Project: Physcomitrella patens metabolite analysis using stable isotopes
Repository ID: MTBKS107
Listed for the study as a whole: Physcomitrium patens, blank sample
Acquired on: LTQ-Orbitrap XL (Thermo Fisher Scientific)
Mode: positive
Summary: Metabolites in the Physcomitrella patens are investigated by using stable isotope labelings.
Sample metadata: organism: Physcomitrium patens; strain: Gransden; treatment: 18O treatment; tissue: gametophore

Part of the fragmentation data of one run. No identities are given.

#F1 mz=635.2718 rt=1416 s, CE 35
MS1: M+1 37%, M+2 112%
<peaks>
617.208 ... 100
589.272 ... 9
607.308 ... 5
480.214 ... 5
498.124 ... 4
472.301 ... 3
</peaks>

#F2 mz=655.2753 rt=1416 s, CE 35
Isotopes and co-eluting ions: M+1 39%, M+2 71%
<peaks>
637.279 ... 100
636.384 ... 21
609.273 ... 8
635.139 ... 7
518.271 ... 3
416.251 ... 3
</peaks>

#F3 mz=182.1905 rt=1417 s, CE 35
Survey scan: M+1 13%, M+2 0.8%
<peaks>
100.070 ... 100
83.085 ... 11
101.083 ... 10
</peaks>

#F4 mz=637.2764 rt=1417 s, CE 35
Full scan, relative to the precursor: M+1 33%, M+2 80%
<peaks>
619.122 ... 100
591.298 ... 9
617.413 ... 8
609.237 ... 7
500.270 ... 5
482.243 ... 3
474.251 ... 3
</peaks>

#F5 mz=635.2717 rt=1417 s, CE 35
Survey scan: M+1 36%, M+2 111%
<peaks>
617.231 ... 100
589.290 ... 11
607.189 ... 10
472.172 ... 5
498.252 ... 5
480.228 ... 4
</peaks>

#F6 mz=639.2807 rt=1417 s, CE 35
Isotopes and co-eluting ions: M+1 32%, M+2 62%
<peaks>
621.289 ... 100
619.266 ... 14
620.410 ... 14
611.318 ... 9
593.159 ... 9
502.299 ... 6
591.314 ... 5
484.230 ... 4
474.139 ... 4
610.661 ... 3
</peaks>

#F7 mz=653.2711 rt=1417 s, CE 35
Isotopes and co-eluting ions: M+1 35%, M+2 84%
<peaks>
635.225 ... 100
634.575 ... 16
607.364 ... 7
516.064 ... 6
633.208 ... 5
416.307 ... 4
498.209 ... 3
</peaks>

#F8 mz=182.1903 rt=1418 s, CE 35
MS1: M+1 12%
<peaks>
100.025 ... 100
101.128 ... 14
83.035 ... 11
</peaks>

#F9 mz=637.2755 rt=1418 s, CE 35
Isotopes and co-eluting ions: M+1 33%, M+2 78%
<peaks>
619.240 ... 100
618.386 ... 29
609.258 ... 12
591.403 ... 11
617.249 ... 9
608.464 ... 6
474.219 ... 5
500.305 ... 5
482.237 ... 4
590.439 ... 4
</peaks>

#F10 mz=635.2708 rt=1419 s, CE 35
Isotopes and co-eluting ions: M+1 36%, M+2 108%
<peaks>
617.197 ... 100
589.260 ... 13
607.187 ... 13
472.219 ... 6
498.185 ... 5
480.266 ... 4
</peaks>

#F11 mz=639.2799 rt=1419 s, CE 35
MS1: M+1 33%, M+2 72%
<peaks>
621.273 ... 100
620.390 ... 19
619.268 ... 17
611.370 ... 15
593.284 ... 9
591.236 ... 8
502.291 ... 6
610.455 ... 5
474.238 ... 4
484.371 ... 4
</peaks>

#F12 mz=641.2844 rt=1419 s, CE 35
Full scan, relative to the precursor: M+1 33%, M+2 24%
<peaks>
623.326 ... 100
621.251 ... 29
622.437 ... 27
613.343 ... 18
593.289 ... 11
476.244 ... 8
504.235 ... 7
595.331 ... 6
620.328 ... 5
612.450 ... 5
</peaks>

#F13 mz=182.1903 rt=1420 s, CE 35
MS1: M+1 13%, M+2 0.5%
<peaks>
100.077 ... 100
101.074 ... 14
83.059 ... 9
163.071 ... 3
</peaks>

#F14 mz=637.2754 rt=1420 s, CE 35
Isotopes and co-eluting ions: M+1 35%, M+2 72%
<peaks>
619.141 ... 100
609.337 ... 15
591.299 ... 11
617.274 ... 8
474.359 ... 5
472.248 ... 4
500.272 ... 3
482.251 ... 3
589.279 ... 3
</peaks>

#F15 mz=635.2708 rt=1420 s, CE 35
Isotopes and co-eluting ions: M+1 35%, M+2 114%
<peaks>
617.231 ... 100
607.266 ... 17
589.269 ... 15
472.145 ... 7
498.223 ... 4
480.304 ... 3
</peaks>

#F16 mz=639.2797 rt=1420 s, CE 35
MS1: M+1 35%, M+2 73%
<peaks>
621.268 ... 100
619.294 ... 19
611.327 ... 18
620.344 ... 18
593.398 ... 9
591.182 ... 9
474.227 ... 6
502.174 ... 5
610.387 ... 5
476.313 ... 4
</peaks>

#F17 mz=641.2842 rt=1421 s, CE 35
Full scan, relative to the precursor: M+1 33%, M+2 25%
<peaks>
623.302 ... 100
621.227 ... 35
622.516 ... 31
613.242 ... 29
593.257 ... 15
476.130 ... 12
504.199 ... 8
595.325 ... 6
620.288 ... 5
612.160 ... 5
</peaks>

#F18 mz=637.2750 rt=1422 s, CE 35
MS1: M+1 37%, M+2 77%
<peaks>
619.146 ... 100
609.124 ... 19
591.428 ... 13
617.268 ... 8
474.282 ... 5
500.127 ... 4
482.264 ... 4
472.263 ... 4
589.214 ... 3
</peaks>

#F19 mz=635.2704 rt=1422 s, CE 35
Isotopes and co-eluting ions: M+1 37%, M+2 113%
<peaks>
617.201 ... 100
607.157 ... 17
589.255 ... 14
472.168 ... 8
498.150 ... 5
480.203 ... 4
</peaks>

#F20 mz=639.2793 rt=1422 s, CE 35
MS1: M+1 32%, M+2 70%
<peaks>
621.265 ... 100
620.453 ... 39
611.250 ... 23
619.290 ... 20
593.301 ... 11
591.389 ... 8
474.230 ... 8
610.153 ... 6
502.242 ... 6
484.187 ... 5
</peaks>

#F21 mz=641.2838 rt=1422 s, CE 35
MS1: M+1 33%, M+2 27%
<peaks>
623.259 ... 100
621.295 ... 29
622.406 ... 22
613.244 ... 21
593.241 ... 14
476.251 ... 11
620.516 ... 7
504.211 ... 7
595.410 ... 7
612.401 ... 6
</peaks>

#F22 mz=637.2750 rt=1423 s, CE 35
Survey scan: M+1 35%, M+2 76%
<peaks>
619.300 ... 100
617.238 ... 96
618.389 ... 56
620.245 ... 26
607.177 ... 16
589.293 ... 15
609.247 ... 14
591.287 ... 11
472.201 ... 9
608.368 ... 6
</peaks>

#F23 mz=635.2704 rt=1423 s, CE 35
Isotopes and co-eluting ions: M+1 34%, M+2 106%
<peaks>
617.212 ... 100
589.257 ... 12
607.191 ... 12
472.201 ... 6
498.201 ... 5
480.264 ... 4
468.197 ... 3
</peaks>

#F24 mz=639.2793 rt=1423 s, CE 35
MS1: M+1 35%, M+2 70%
<peaks>
621.244 ... 100
620.365 ... 26
619.259 ... 18
611.327 ... 15
593.359 ... 8
591.305 ... 7
474.255 ... 6
502.270 ... 5
610.324 ... 5
484.229 ... 5
</peaks>

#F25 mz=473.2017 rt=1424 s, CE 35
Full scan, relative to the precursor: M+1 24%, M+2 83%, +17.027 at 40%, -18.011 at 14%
<peaks>
425.492 ... 100
455.181 ... 82
437.097 ... 72
464.337 ... 61
344.225 ... 46
415.179 ... 34
339.313 ... 31
456.290 ... 31
251.025 ... 30
315.267 ... 30
</peaks>

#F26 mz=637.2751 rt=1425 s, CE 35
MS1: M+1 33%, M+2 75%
<peaks>
619.266 ... 100
617.248 ... 92
618.293 ... 46
620.289 ... 31
589.245 ... 10
607.253 ... 10
609.254 ... 8
472.158 ... 8
591.307 ... 7
482.228 ... 5
</peaks>

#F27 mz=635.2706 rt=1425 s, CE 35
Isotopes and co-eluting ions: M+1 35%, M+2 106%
<peaks>
617.243 ... 100
589.412 ... 8
607.221 ... 8
498.147 ... 5
480.246 ... 5
472.164 ... 4
468.254 ... 4
</peaks>

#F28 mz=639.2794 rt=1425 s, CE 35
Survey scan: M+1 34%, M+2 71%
<peaks>
621.242 ... 100
620.397 ... 28
619.301 ... 16
611.315 ... 10
593.367 ... 6
502.244 ... 6
591.334 ... 5
484.249 ... 5
474.196 ... 4
470.276 ... 3
</peaks>

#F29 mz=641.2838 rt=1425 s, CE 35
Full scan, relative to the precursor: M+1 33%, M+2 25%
<peaks>
623.259 ... 100
622.515 ... 37
621.294 ... 29
613.295 ... 11
593.289 ... 8
476.293 ... 6
504.236 ... 6
486.234 ... 6
595.307 ... 5
472.163 ... 5
</peaks>

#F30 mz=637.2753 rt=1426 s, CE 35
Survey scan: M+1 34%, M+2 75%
<peaks>
619.280 ... 100
617.256 ... 95
618.297 ... 48
620.272 ... 31
607.190 ... 9
609.197 ... 8
589.221 ... 8
591.297 ... 7
472.244 ... 6
468.226 ... 6
</peaks>

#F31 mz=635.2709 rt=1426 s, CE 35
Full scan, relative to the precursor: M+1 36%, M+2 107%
<peaks>
617.271 ... 100
589.311 ... 8
607.204 ... 7
480.327 ... 5
468.286 ... 5
498.241 ... 5
</peaks>

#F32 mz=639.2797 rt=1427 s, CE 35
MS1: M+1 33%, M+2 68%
<peaks>
621.292 ... 100
620.460 ... 32
619.280 ... 17
611.199 ... 8
593.299 ... 7
484.257 ... 6
502.313 ... 6
591.227 ... 5
618.364 ... 4
470.200 ... 4
</peaks>

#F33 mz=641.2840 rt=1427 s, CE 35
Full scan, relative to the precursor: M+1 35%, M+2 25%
<peaks>
623.286 ... 100
622.468 ... 31
621.260 ... 27
613.206 ... 8
593.192 ... 8
504.307 ... 6
472.222 ... 6
620.367 ... 5
486.240 ... 5
476.190 ... 4
</peaks>

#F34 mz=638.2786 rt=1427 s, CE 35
<peaks>
620.280 ... 100
619.461 ... 38
618.281 ... 12
610.191 ... 9
592.388 ... 9
501.288 ... 4
483.211 ... 4
500.289 ... 4
617.376 ... 4
471.247 ... 3
</peaks>

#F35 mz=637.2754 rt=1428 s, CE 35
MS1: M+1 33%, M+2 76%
<peaks>
617.287 ... 100
619.224 ... 92
618.456 ... 60
620.225 ... 29
609.240 ... 9
589.220 ... 9
607.195 ... 9
591.290 ... 7
472.212 ... 7
480.216 ... 5
</peaks>

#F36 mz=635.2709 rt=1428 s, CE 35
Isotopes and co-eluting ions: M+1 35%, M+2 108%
<peaks>
617.226 ... 100
589.203 ... 9
607.247 ... 7
480.269 ... 5
498.222 ... 5
468.217 ... 4
472.228 ... 4
</peaks>

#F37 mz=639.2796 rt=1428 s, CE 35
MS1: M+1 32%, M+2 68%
<peaks>
621.238 ... 100
620.437 ... 26
619.318 ... 18
611.216 ... 9
593.392 ... 8
591.206 ... 6
502.148 ... 5
484.448 ... 4
474.223 ... 4
470.238 ... 3
</peaks>

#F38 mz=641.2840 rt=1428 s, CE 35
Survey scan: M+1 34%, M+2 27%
<peaks>
623.278 ... 100
621.155 ... 30
622.380 ... 15
613.343 ... 11
593.299 ... 8
504.138 ... 7
476.301 ... 6
486.352 ... 5
472.201 ... 4
595.338 ... 4
</peaks>

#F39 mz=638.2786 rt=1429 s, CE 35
<peaks>
620.248 ... 100
619.523 ... 34
618.517 ... 16
592.302 ... 11
610.222 ... 11
501.247 ... 5
483.290 ... 4
591.501 ... 4
475.270 ... 4
500.225 ... 4
</peaks>

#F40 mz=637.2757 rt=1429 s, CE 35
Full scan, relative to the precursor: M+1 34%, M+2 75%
<peaks>
619.278 ... 100
617.277 ... 87
618.298 ... 41
620.371 ... 23
607.237 ... 11
589.227 ... 10
591.341 ... 10
609.173 ... 8
472.275 ... 6
482.294 ... 5
</peaks>

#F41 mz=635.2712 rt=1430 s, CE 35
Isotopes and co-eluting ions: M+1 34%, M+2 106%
<peaks>
617.241 ... 100
589.269 ... 13
607.238 ... 10
472.243 ... 6
480.224 ... 5
498.151 ... 5
468.215 ... 4
</peaks>

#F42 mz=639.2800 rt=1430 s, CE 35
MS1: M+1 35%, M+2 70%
<peaks>
621.240 ... 100
620.439 ... 18
619.300 ... 16
611.252 ... 13
591.213 ... 8
593.409 ... 8
484.256 ... 5
502.335 ... 5
474.306 ... 5
618.619 ... 4
</peaks>

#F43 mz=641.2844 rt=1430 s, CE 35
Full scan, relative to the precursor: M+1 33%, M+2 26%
<peaks>
623.326 ... 100
621.225 ... 31
622.467 ... 22
613.252 ... 14
593.315 ... 14
476.248 ... 8
620.481 ... 7
504.221 ... 6
486.321 ... 6
595.278 ... 5
</peaks>

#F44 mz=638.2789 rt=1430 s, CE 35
<peaks>
620.262 ... 100
619.378 ... 84
610.184 ... 18
618.401 ... 16
609.174 ... 16
592.348 ... 15
591.326 ... 10
617.296 ... 9
474.277 ... 9
475.258 ... 6
</peaks>

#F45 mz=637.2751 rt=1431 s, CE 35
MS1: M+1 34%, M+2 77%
<peaks>
619.286 ... 100
617.264 ... 88
618.382 ... 54
620.259 ... 27
607.236 ... 15
589.201 ... 14
609.228 ... 14
472.087 ... 13
591.319 ... 10
608.354 ... 7
</peaks>

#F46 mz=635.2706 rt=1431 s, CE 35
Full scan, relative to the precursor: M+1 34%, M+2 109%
<peaks>
617.218 ... 100
589.243 ... 15
607.259 ... 13
472.204 ... 7
480.229 ... 5
498.128 ... 4
454.215 ... 3
</peaks>

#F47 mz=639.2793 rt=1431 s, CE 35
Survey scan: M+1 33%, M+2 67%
<peaks>
621.121 ... 100
619.218 ... 18
611.220 ... 14
593.298 ... 9
591.218 ... 9
474.270 ... 6
502.286 ... 5
610.413 ... 4
476.247 ... 3
592.428 ... 3
</peaks>

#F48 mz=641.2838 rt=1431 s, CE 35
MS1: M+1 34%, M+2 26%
<peaks>
623.265 ... 100
621.314 ... 37
613.216 ... 21
622.240 ... 20
593.184 ... 18
476.249 ... 13
620.413 ... 7
504.286 ... 6
595.297 ... 6
612.246 ... 5
</peaks>

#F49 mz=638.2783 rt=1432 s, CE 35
<peaks>
620.248 ... 100
619.258 ... 34
592.296 ... 17
618.457 ... 17
610.331 ... 17
609.437 ... 15
474.263 ... 8
591.354 ... 8
475.182 ... 6
617.309 ... 6
</peaks>

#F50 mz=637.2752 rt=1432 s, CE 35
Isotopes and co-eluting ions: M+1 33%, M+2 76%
<peaks>
619.282 ... 100
617.240 ... 80
618.395 ... 52
620.269 ... 25
589.251 ... 16
609.173 ... 16
607.277 ... 13
472.285 ... 12
591.353 ... 10
590.477 ... 10
</peaks>

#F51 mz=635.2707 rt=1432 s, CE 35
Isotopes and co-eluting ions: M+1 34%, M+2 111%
<peaks>
617.247 ... 100
589.219 ... 18
607.273 ... 15
472.158 ... 8
498.154 ... 5
454.271 ... 4
480.196 ... 4
</peaks>

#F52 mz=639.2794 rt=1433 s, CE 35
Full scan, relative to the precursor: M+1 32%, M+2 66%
<peaks>
621.282 ... 100
620.396 ... 20
619.258 ... 20
611.313 ... 16
593.244 ... 12
591.258 ... 10
474.208 ... 8
610.486 ... 7
502.207 ... 6
476.343 ... 5
</peaks>

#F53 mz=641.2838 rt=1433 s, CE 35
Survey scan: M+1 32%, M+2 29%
<peaks>
623.231 ... 100
621.279 ... 44
622.447 ... 29
613.232 ... 26
593.165 ... 25
476.225 ... 14
595.271 ... 10
612.426 ... 10
620.318 ... 8
504.316 ... 7
</peaks>

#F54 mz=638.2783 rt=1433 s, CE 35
<peaks>
620.234 ... 100
619.256 ... 29
610.233 ... 26
592.333 ... 20
618.252 ... 14
609.207 ... 11
591.395 ... 9
474.283 ... 8
475.218 ... 7
473.228 ... 6
</peaks>

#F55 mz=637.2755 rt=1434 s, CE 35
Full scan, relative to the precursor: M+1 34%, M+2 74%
<peaks>
617.297 ... 100
619.272 ... 100
618.421 ... 62
620.238 ... 25
589.244 ... 23
607.228 ... 20
609.275 ... 16
591.367 ... 14
472.243 ... 13
590.500 ... 11
</peaks>

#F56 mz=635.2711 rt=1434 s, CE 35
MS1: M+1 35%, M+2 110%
<peaks>
617.199 ... 100
589.193 ... 18
607.199 ... 16
472.210 ... 9
454.176 ... 5
498.191 ... 4
480.222 ... 3
</peaks>

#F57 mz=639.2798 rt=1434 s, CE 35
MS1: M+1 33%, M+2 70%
<peaks>
621.279 ... 100
620.367 ... 33
619.235 ... 23
611.270 ... 22
591.335 ... 13
593.302 ... 13
610.410 ... 11
474.263 ... 11
618.547 ... 8
476.285 ... 7
</peaks>

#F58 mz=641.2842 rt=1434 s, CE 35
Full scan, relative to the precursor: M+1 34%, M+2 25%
<peaks>
623.286 ... 100
621.289 ... 49
622.471 ... 31
613.230 ... 28
593.307 ... 24
476.299 ... 17
612.366 ... 9
595.429 ... 8
620.401 ... 8
504.203 ... 7
</peaks>

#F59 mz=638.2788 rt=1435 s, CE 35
<peaks>
620.271 ... 100
610.204 ... 26
619.366 ... 25
592.392 ... 18
618.300 ... 14
475.319 ... 9
609.107 ... 8
591.465 ... 8
474.196 ... 6
501.210 ... 6
</peaks>

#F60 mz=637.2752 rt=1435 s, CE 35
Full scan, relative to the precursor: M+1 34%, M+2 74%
<peaks>
619.267 ... 100
617.239 ... 73
618.247 ... 38
620.258 ... 19
607.241 ... 18
589.191 ... 17
609.218 ... 14
591.296 ... 12
472.259 ... 11
590.299 ... 8
</peaks>

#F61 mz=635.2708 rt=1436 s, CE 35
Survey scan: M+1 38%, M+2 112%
<peaks>
617.227 ... 100
607.254 ... 20
589.208 ... 19
472.185 ... 10
498.144 ... 6
454.275 ... 5
480.271 ... 4
470.222 ... 3
</peaks>

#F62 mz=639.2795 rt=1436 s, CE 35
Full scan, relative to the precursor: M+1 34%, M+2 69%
<peaks>
621.264 ... 100
619.288 ... 27
611.229 ... 24
620.382 ... 23
593.372 ... 15
591.337 ... 12
474.198 ... 10
502.186 ... 8
476.281 ... 7
610.409 ... 7
</peaks>

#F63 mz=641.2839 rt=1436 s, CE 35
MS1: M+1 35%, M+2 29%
<peaks>
623.275 ... 100
621.275 ... 50
613.229 ... 32
593.288 ... 26
622.366 ... 23
476.207 ... 17
595.309 ... 9
620.423 ... 9
612.133 ... 8
504.276 ... 8
</peaks>

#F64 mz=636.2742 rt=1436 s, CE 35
<peaks>
618.206 ... 100
617.253 ... 52
590.268 ... 26
608.199 ... 22
607.262 ... 20
589.217 ... 14
473.195 ... 11
472.235 ... 11
498.183 ... 5
454.228 ... 5
</peaks>

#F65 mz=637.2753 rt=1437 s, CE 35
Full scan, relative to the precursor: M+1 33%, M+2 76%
<peaks>
619.267 ... 100
617.218 ... 90
618.407 ... 60
620.210 ... 27
607.143 ... 21
589.294 ... 20
472.160 ... 20
609.311 ... 20
591.230 ... 16
608.422 ... 11
</peaks>

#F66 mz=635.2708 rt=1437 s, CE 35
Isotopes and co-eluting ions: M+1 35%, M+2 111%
<peaks>
617.181 ... 100
589.253 ... 21
607.219 ... 20
472.240 ... 11
454.255 ... 5
498.230 ... 4
470.195 ... 4
480.146 ... 4
</peaks>

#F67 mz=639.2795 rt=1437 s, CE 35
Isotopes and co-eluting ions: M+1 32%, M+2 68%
<peaks>
621.163 ... 100
611.206 ... 24
619.333 ... 21
591.273 ... 13
593.383 ... 12
474.248 ... 9
502.154 ... 7
618.680 ... 7
476.231 ... 6
610.334 ... 5
</peaks>

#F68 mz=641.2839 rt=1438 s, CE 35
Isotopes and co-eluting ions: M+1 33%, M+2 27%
<peaks>
623.261 ... 100
621.293 ... 50
613.208 ... 33
593.301 ... 24
622.421 ... 20
476.289 ... 17
595.346 ... 10
620.389 ... 9
612.311 ... 8
458.103 ... 7
</peaks>

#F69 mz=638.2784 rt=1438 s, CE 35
<peaks>
620.282 ... 100
619.389 ... 55
610.192 ... 30
592.363 ... 25
618.473 ... 21
609.257 ... 18
591.318 ... 13
474.191 ... 12
475.189 ... 11
617.279 ... 8
</peaks>

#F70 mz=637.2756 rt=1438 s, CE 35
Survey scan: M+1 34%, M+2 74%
<peaks>
619.257 ... 100
617.209 ... 76
618.243 ... 42
620.241 ... 20
609.241 ... 20
589.290 ... 19
607.171 ... 17
472.237 ... 15
591.275 ... 15
474.207 ... 10
</peaks>

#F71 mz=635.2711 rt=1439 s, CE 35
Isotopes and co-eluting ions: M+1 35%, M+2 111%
<peaks>
617.206 ... 100
589.276 ... 23
607.188 ... 23
472.170 ... 12
498.260 ... 7
454.332 ... 5
480.219 ... 4
470.293 ... 4
</peaks>

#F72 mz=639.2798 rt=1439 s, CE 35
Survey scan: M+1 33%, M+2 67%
<peaks>
621.245 ... 100
619.190 ... 32
611.321 ... 25
620.442 ... 21
593.312 ... 17
591.227 ... 16
474.209 ... 11
502.225 ... 9
610.415 ... 8
476.208 ... 7
</peaks>

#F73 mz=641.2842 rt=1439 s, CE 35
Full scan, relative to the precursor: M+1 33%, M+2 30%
<peaks>
623.292 ... 100
621.289 ... 39
613.273 ... 33
593.284 ... 24
622.369 ... 21
620.665 ... 20
476.282 ... 17
504.189 ... 11
595.278 ... 10
612.384 ... 9
</peaks>

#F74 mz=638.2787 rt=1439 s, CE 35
<peaks>
620.271 ... 100
619.456 ... 33
592.330 ... 28
610.261 ... 28
618.278 ... 16
609.474 ... 12
475.240 ... 9
501.215 ... 8
474.237 ... 7
591.416 ... 7
</peaks>

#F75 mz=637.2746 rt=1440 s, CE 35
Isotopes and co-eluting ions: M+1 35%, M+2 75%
<peaks>
619.264 ... 100
617.205 ... 78
618.247 ... 38
620.280 ... 22
589.220 ... 19
607.231 ... 19
609.262 ... 18
591.268 ... 17
472.216 ... 16
608.428 ... 9
</peaks>

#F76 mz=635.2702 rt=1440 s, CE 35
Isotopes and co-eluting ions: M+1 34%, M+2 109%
<peaks>
617.216 ... 100
589.263 ... 24
607.164 ... 22
472.184 ... 11
498.135 ... 8
454.237 ... 5
480.281 ... 4
470.295 ... 4
</peaks>

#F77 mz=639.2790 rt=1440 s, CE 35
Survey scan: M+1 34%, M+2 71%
<peaks>
621.236 ... 100
620.403 ... 33
619.249 ... 32
611.312 ... 29
593.286 ... 18
591.322 ... 15
474.219 ... 11
502.206 ... 11
610.373 ... 10
476.312 ... 7
</peaks>

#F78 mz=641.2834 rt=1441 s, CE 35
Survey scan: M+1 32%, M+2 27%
<peaks>
623.257 ... 100
621.276 ... 52
613.314 ... 33
622.409 ... 22
593.404 ... 21
476.215 ... 18
612.424 ... 13
504.314 ... 13
595.277 ... 10
620.352 ... 9
</peaks>

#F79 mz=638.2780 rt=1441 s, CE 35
<peaks>
620.230 ... 100
619.253 ... 68
610.304 ... 32
609.166 ... 29
592.257 ... 25
591.303 ... 18
618.239 ... 17
474.214 ... 15
475.263 ... 11
617.219 ... 11
</peaks>

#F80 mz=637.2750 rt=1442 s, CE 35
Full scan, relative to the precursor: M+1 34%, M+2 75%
<peaks>
619.213 ... 100
617.263 ... 75
618.225 ... 41
609.187 ... 20
620.246 ... 20
607.188 ... 19
589.206 ... 18
472.194 ... 14
591.290 ... 14
500.178 ... 11
</peaks>

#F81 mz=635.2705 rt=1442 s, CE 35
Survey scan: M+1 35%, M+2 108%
<peaks>
617.218 ... 100
607.165 ... 24
589.275 ... 22
472.258 ... 11
498.155 ... 10
454.167 ... 6
480.223 ... 5
</peaks>

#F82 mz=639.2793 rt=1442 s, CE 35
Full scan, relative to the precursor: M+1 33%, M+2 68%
<peaks>
621.254 ... 100
619.248 ... 28
611.318 ... 27
620.392 ... 25
591.294 ... 17
593.282 ... 15
474.203 ... 14
502.336 ... 13
610.404 ... 10
476.420 ... 6
</peaks>

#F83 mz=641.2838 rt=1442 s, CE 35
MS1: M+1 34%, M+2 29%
<peaks>
623.240 ... 100
621.292 ... 56
613.334 ... 40
593.234 ... 31
476.180 ... 20
622.457 ... 19
504.236 ... 17
595.235 ... 12
612.425 ... 11
620.379 ... 10
</peaks>

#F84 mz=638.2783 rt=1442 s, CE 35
<peaks>
620.075 ... 100
610.198 ... 24
592.306 ... 22
618.276 ... 13
475.249 ... 9
609.425 ... 9
501.168 ... 8
473.250 ... 6
590.126 ... 6
474.258 ... 5
</peaks>

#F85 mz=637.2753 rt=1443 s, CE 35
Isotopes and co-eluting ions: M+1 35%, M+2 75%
<peaks>
619.283 ... 100
617.251 ... 91
618.403 ... 54
609.154 ... 28
607.234 ... 25
620.250 ... 24
589.249 ... 20
472.233 ... 18
591.308 ... 17
500.205 ... 10
</peaks>

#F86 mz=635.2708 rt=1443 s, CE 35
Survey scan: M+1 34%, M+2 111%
<peaks>
617.218 ... 100
589.231 ... 25
607.191 ... 23
472.237 ... 11
498.225 ... 10
454.206 ... 5
470.159 ... 4
480.115 ... 4
</peaks>

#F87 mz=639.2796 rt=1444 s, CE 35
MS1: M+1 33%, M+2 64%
<peaks>
621.264 ... 100
619.191 ... 31
611.217 ... 30
620.363 ... 19
591.222 ... 17
593.390 ... 14
502.283 ... 12
474.259 ... 12
476.305 ... 8
610.428 ... 7
</peaks>

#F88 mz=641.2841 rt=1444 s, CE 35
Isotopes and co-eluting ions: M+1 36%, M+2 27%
<peaks>
623.308 ... 100
621.262 ... 48
613.247 ... 38
593.294 ... 29
622.425 ... 28
476.271 ... 20
620.533 ... 18
504.203 ... 15
612.405 ... 12
595.316 ... 10
</peaks>

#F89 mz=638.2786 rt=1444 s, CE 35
<peaks>
620.268 ... 100
619.440 ... 51
610.271 ... 35
592.275 ... 29
609.401 ... 22
618.276 ... 17
501.227 ... 11
475.232 ... 11
474.266 ... 10
591.302 ... 10
</peaks>

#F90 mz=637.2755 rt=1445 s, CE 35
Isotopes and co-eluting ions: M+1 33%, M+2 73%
<peaks>
619.246 ... 100
617.221 ... 78
618.246 ... 39
607.157 ... 22
589.331 ... 21
609.251 ... 20
620.229 ... 19
591.239 ... 17
472.251 ... 14
474.224 ... 9
</peaks>

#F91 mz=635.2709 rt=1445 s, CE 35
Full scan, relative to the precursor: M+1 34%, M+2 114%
<peaks>
617.215 ... 100
589.236 ... 26
607.202 ... 24
472.191 ... 12
498.333 ... 7
454.240 ... 6
480.299 ... 5
470.263 ... 4
</peaks>

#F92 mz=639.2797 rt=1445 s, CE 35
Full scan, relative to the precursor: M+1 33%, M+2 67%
<peaks>
621.294 ... 100
611.259 ... 35
619.338 ... 28
620.501 ... 27
593.305 ... 18
591.399 ... 17
474.313 ... 12
502.237 ... 11
618.686 ... 11
610.356 ... 10
</peaks>

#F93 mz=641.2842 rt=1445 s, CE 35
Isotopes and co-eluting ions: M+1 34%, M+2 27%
<peaks>
623.272 ... 100
621.246 ... 62
613.331 ... 40
622.535 ... 39
593.344 ... 31
476.233 ... 18
612.357 ... 16
595.318 ... 12
504.214 ... 12
620.235 ... 9
</peaks>

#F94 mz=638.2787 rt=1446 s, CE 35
<peaks>
620.232 ... 100
610.273 ... 30
619.393 ... 26
592.281 ... 26
618.298 ... 16
609.256 ... 10
475.259 ... 10
591.395 ... 8
590.264 ... 7
474.185 ... 7
</peaks>

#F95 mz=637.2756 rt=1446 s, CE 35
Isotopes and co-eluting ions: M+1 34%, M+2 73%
<peaks>
619.241 ... 100
617.240 ... 99
618.443 ... 69
620.301 ... 28
589.228 ... 24
607.197 ... 24
609.247 ... 22
472.267 ... 19
591.275 ... 19
608.405 ... 18
</peaks>

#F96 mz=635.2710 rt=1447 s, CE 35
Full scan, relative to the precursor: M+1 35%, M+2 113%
<peaks>
617.229 ... 100
607.201 ... 23
589.207 ... 21
472.264 ... 11
498.103 ... 7
454.234 ... 4
470.208 ... 4
480.179 ... 4
</peaks>

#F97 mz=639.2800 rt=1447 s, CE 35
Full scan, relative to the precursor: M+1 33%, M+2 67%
<peaks>
621.275 ... 100
611.239 ... 29
619.196 ... 27
620.355 ... 21
593.289 ... 14
474.075 ... 14
591.322 ... 13
610.370 ... 9
502.285 ... 9
476.326 ... 7
</peaks>

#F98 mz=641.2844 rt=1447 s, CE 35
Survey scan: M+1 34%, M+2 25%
<peaks>
623.308 ... 100
621.257 ... 56
613.271 ... 40
622.471 ... 31
593.312 ... 27
476.218 ... 19
620.428 ... 12
595.397 ... 11
612.239 ... 11
504.314 ... 10
</peaks>

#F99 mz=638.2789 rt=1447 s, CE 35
<peaks>
620.239 ... 100
610.235 ... 31
619.439 ... 30
592.316 ... 27
618.250 ... 18
475.300 ... 12
609.406 ... 11
591.442 ... 8
474.256 ... 8
501.244 ... 8
</peaks>

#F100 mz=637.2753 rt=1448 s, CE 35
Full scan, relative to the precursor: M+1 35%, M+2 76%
<peaks>
619.219 ... 100
617.249 ... 83
618.230 ... 40
620.251 ... 23
589.248 ... 20
607.212 ... 20
591.304 ... 17
609.213 ... 15
472.200 ... 14
608.346 ... 8
</peaks>
